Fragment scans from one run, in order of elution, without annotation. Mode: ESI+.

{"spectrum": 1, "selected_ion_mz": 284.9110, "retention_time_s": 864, "masses": [80.9484,90.9760,103.0136,115.9676,148.0338,148.9393,158.9670,216.9261,218.0310,218.9229,220.8690,226.9765,233.8929,238.1047,239.1511,240.2734,243.2298,248.8957,256.8904,261.8941,263.8886,283.1438,283.2433,284.9095], "heights": [0.392,0.184,0.104,0.127,0.085,0.057,0.080,1.000,0.094,0.052,0.104,0.109,0.118,0.118,0.118,0.090,0.090,0.094,0.090,0.118,0.090,0.094,0.080,0.080]}

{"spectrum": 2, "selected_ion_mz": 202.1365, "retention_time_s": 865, "masses": [82.0683,82.9446,114.1502,114.9566,120.0593,121.0670,122.0551,135.9883,140.0858,142.9000,162.0392,175.1118,178.0919,202.1376], "heights": [0.121,0.098,0.121,0.085,1.000,0.196,0.080,0.085,0.080,0.103,0.076,0.130,0.071,0.737]}

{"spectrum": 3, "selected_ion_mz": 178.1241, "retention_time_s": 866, "masses": [99.0258,119.0482,134.0766,138.0639,159.9712,162.0848,178.1244], "heights": [0.095,0.286,0.143,0.104,0.221,0.061,1.000]}

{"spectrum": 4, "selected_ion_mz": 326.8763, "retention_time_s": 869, "masses": [80.9506,90.9780,135.0078,136.0135,138.9066,158.9646,186.2228,190.9013,192.8730,200.1284,208.9054,212.8786,216.9263,222.8774,225.1101,237.1007,258.8213,260.9456,260.9689,261.8959,265.8918,267.0812,280.9121,286.9939,325.1192,325.2702], "heights": [0.164,1.000,0.065,0.135,0.109,0.727,0.087,0.211,0.084,0.069,0.095,0.069,0.171,0.087,0.095,0.142,0.084,0.076,0.113,0.062,0.091,0.076,0.051,0.105,0.102,0.135]}

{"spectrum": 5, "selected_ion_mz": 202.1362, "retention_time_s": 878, "masses": [82.0673,85.0635,120.0587,122.0547,122.0696,128.1445,135.9824,161.0785,170.0844,177.9778,179.0113,192.8449,202.1373], "heights": [0.087,0.058,1.000,0.048,0.068,0.058,0.082,0.065,0.041,0.051,0.082,0.043,0.747]}

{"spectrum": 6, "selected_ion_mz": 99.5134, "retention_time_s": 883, "masses": [74.9350,78.0016,78.9988,83.9981,87.0040,88.0059,88.9582,92.9492,93.9351,96.0096,97.0109,98.0092], "heights": [0.061,0.068,0.134,0.041,0.273,0.550,0.045,0.093,0.060,0.128,1.000,0.183]}

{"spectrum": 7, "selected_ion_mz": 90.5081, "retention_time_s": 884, "masses": [77.9999,78.9995,87.0051,88.0055,89.0045], "heights": [0.057,0.118,1.000,0.633,0.050]}

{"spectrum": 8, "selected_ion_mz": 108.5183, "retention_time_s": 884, "masses": [77.9978,85.0079,86.0065,87.0050,90.9478,95.0146,95.8776,95.9678,96.0098,96.1115,97.0086,97.9553,98.0130,99.0097,99.9504,99.9966,100.0275,104.0176], "heights": [0.188,0.131,0.301,1.000,0.090,0.268,0.087,0.082,0.582,0.049,0.066,0.101,0.519,0.085,0.049,0.055,0.156,0.076]}

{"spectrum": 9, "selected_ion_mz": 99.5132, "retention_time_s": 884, "masses": [82.9976,87.0055,88.0051,96.0097,97.0102,98.0104], "heights": [0.076,0.625,0.335,0.303,1.000,0.097]}

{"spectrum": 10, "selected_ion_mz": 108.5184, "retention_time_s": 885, "masses": [74.9396,77.0019,77.9977,86.0063,87.0044,89.0065,90.0088,95.0133,96.0107,97.0122,97.9547,98.0162,100.9427,105.0151,106.0170], "heights": [0.138,0.246,0.210,0.685,1.000,0.181,0.177,0.366,0.616,0.105,0.098,0.406,0.062,0.214,0.174]}

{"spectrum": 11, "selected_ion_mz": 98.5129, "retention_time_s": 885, "masses": [78.0002,79.0005,82.9982,86.0084,87.0059,88.0050,93.9557,96.0097,97.0097], "heights": [0.177,0.082,0.095,0.190,1.000,0.315,0.082,0.500,0.639]}

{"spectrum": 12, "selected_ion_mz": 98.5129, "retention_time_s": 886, "masses": [77.9988,82.1019,86.0068,87.0051,88.0035,95.0131,96.0105,97.0102], "heights": [0.139,0.043,0.093,1.000,0.142,0.055,0.771,0.219]}

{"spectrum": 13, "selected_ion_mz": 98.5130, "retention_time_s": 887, "masses": [77.9996,82.9990,86.0055,87.0053,88.0089,90.9470,95.0127,96.0103,97.0098], "heights": [0.152,0.063,0.071,1.000,0.056,0.046,0.153,0.600,0.187]}

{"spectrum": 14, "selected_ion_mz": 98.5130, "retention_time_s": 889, "masses": [78.0002,86.0081,87.0052,96.0097,97.0090], "heights": [0.160,0.102,1.000,0.633,0.058]}

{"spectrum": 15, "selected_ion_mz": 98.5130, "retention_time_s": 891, "masses": [77.9993,86.0066,87.0050,95.0134,96.0101,97.0110], "heights": [0.113,0.077,1.000,0.103,0.858,0.115]}

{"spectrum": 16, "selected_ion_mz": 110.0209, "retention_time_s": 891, "masses": [77.9998,86.0077,87.0052,95.0122,96.0099,98.0160,99.0141,99.9482,105.0154], "heights": [0.120,0.099,1.000,0.068,0.580,0.104,0.270,0.050,0.043]}

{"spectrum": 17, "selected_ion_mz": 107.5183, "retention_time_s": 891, "masses": [85.0072,86.0079,87.0050,88.9535,93.0199,95.0125,95.0772,96.0093,97.9949,104.0201], "heights": [0.593,1.000,0.395,0.531,0.691,0.321,0.136,0.864,0.284,0.420]}

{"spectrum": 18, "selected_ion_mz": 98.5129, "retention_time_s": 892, "masses": [77.9993,86.0078,87.0050,90.9484,95.0118,96.0101,97.0038], "heights": [0.073,0.050,1.000,0.054,0.106,0.780,0.048]}

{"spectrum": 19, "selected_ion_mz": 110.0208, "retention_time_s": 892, "masses": [77.9999,86.0083,87.0050,95.0134,96.0099,98.0158,99.0144,99.9489,105.0152,108.0214,110.0209], "heights": [0.116,0.056,1.000,0.046,0.725,0.117,0.331,0.058,0.049,0.045,0.059]}

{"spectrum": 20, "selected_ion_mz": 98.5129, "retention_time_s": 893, "masses": [78.0004,86.0075,87.0048,90.9486,95.0129,96.0098,97.0108], "heights": [0.084,0.057,1.000,0.045,0.063,0.867,0.041]}

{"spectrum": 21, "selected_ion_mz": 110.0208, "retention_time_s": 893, "masses": [77.9996,86.0072,87.0051,95.0127,96.0102,98.0157,99.0144,105.0141,110.0202], "heights": [0.128,0.083,1.000,0.057,0.556,0.077,0.275,0.066,0.077]}

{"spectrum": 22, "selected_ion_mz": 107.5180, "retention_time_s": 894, "masses": [82.9793,86.0084,87.0038,93.0057,93.0196,96.0166,99.9250], "heights": [0.358,1.000,0.478,0.612,0.478,0.702,0.702]}

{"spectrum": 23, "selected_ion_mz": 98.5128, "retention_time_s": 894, "masses": [78.0003,86.0078,87.0052,90.9478,95.0115,96.0106], "heights": [0.151,0.114,0.979,0.087,0.047,1.000]}

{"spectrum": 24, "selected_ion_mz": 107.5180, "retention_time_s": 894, "masses": [86.0081,87.0055,93.0188,95.0109,96.0090,101.1362], "heights": [1.000,0.529,0.420,0.637,0.204,0.159]}

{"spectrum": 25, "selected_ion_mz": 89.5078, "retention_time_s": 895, "masses": [78.0004,86.0071,87.0048], "heights": [0.100,0.109,1.000]}

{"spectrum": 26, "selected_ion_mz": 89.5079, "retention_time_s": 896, "masses": [77.9990,86.0080,87.0051], "heights": [0.112,0.107,1.000]}

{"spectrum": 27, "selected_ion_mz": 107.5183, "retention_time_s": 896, "masses": [77.0023,86.0080,87.0096,93.0211,95.0124,96.0122,99.0111], "heights": [0.229,0.271,0.212,0.647,1.000,0.194,0.141]}

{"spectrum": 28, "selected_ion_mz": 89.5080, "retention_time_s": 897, "masses": [77.9995,86.0074,87.0050], "heights": [0.049,0.085,1.000]}

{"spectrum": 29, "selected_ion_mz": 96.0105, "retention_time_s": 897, "masses": [78.0004,86.0077,87.0049,88.9525,90.9483,96.0105], "heights": [0.085,0.376,1.000,0.054,0.076,0.368]}

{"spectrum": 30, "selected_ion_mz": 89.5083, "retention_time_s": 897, "masses": [77.9996,86.0078,87.0055], "heights": [0.106,0.060,1.000]}

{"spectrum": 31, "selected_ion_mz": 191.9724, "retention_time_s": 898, "masses": [84.9427,97.0556,97.9742,105.0506,108.9169,114.9718,116.9646,123.9721,131.0048,132.9612,134.9720,146.9763,148.9756,149.0089,150.9678,153.9801,159.9648,161.9755,162.9863,164.9857,168.9455,169.9257,171.9897,173.9863,175.9719,177.9895,188.9270,191.9733], "heights": [0.083,0.109,0.111,0.104,0.216,0.118,0.090,0.100,0.090,0.163,0.095,0.206,0.095,0.208,0.358,0.123,0.090,0.133,0.171,1.000,0.173,0.085,0.246,0.130,0.092,0.088,0.114,0.156]}

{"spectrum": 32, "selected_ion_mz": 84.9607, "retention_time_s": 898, "masses": [77.9994,84.9599], "heights": [0.494,1.000]}

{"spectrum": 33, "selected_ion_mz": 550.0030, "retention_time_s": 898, "masses": [115.9609,133.9729,526.0012,526.5133,526.9937,527.4957,527.9927,528.9971,537.5071,538.0092,538.5021,539.0045,539.5095,549.9990], "heights": [0.073,0.041,0.049,0.058,1.000,0.277,0.062,0.049,0.093,0.068,0.978,0.198,0.149,0.042]}

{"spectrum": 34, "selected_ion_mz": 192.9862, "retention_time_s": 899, "masses": [89.9214,90.9032,90.9482,98.9758,100.9438,108.9566,116.9605,123.9677,125.9675,130.9621,131.9733,132.9579,140.9607,141.9582,146.9736,150.9702,151.9398,151.9780,153.9847,159.9738,162.9884,164.9843,166.9852,167.9764,168.9825,171.9905,173.9862,181.9044], "heights": [0.132,0.136,0.627,0.195,0.261,0.192,0.237,0.171,0.178,0.157,0.146,0.206,0.157,0.167,0.129,0.596,0.160,0.132,0.526,0.153,0.195,1.000,0.160,0.359,0.199,0.666,0.209,0.153]}

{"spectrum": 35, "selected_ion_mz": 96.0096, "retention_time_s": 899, "masses": [77.0017,86.0075,87.0052,90.9479,93.0260,94.0718,96.0096], "heights": [0.090,0.538,1.000,0.105,0.058,0.044,0.382]}

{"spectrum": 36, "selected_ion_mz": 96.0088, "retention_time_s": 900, "masses": [77.0034,78.0018,80.9416,81.9395,86.0066,87.0059,87.0816,88.0088,89.9613,90.9499,92.9519,93.0230,96.0097], "heights": [0.061,0.109,0.045,0.070,0.532,1.000,0.061,0.075,0.066,0.188,0.048,0.086,0.443]}

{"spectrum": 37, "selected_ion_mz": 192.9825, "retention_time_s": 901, "masses": [90.9477,100.9450,109.9896,113.9653,116.9641,130.9640,131.9517,132.9584,133.9566,135.0482,142.9537,146.9743,148.9715,148.9889,149.0161,149.9632,150.9702,153.9810,154.9741,162.9673,163.9870,164.9855,167.9720,168.9798,171.9907,173.9596,173.9833,174.9796], "heights": [0.318,0.177,0.305,0.227,0.142,0.142,0.305,1.000,0.195,0.136,0.201,0.203,0.249,0.193,0.278,0.243,0.497,0.502,0.163,0.187,0.166,0.915,0.294,0.155,0.497,0.190,0.406,0.198]}

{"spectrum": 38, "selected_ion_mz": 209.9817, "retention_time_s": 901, "masses": [84.9597,95.0871,98.9522,102.9724,107.0610,110.9689,113.9655,125.9866,126.9789,137.9609,143.9977,145.9680,147.9673,149.0745,150.9648,163.9782,172.9548,175.9879,176.9134,178.9284,182.9165,186.9364,195.1323,197.9062,201.8683,205.9953,206.9510,207.9816], "heights": [1.000,0.125,0.099,0.099,0.106,0.091,0.194,0.179,0.125,0.114,0.186,0.106,0.198,0.125,0.106,0.099,0.091,0.141,0.095,0.114,0.141,0.141,0.106,0.114,0.194,0.106,0.122,0.110]}

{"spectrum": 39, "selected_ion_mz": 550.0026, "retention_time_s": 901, "masses": [74.9326,115.9604,117.9601,133.9709,525.9952,526.5022,526.9942,527.4933,535.5062,537.5019,538.5026,539.0067,539.5078,540.4998,550.0012], "heights": [0.061,0.189,0.097,0.265,0.042,0.082,0.742,0.171,0.041,0.077,1.000,0.139,0.074,0.061,0.054]}

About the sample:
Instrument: maXis
Sample: run type: blank
Dataset: CalTech murine model autism study
Tags: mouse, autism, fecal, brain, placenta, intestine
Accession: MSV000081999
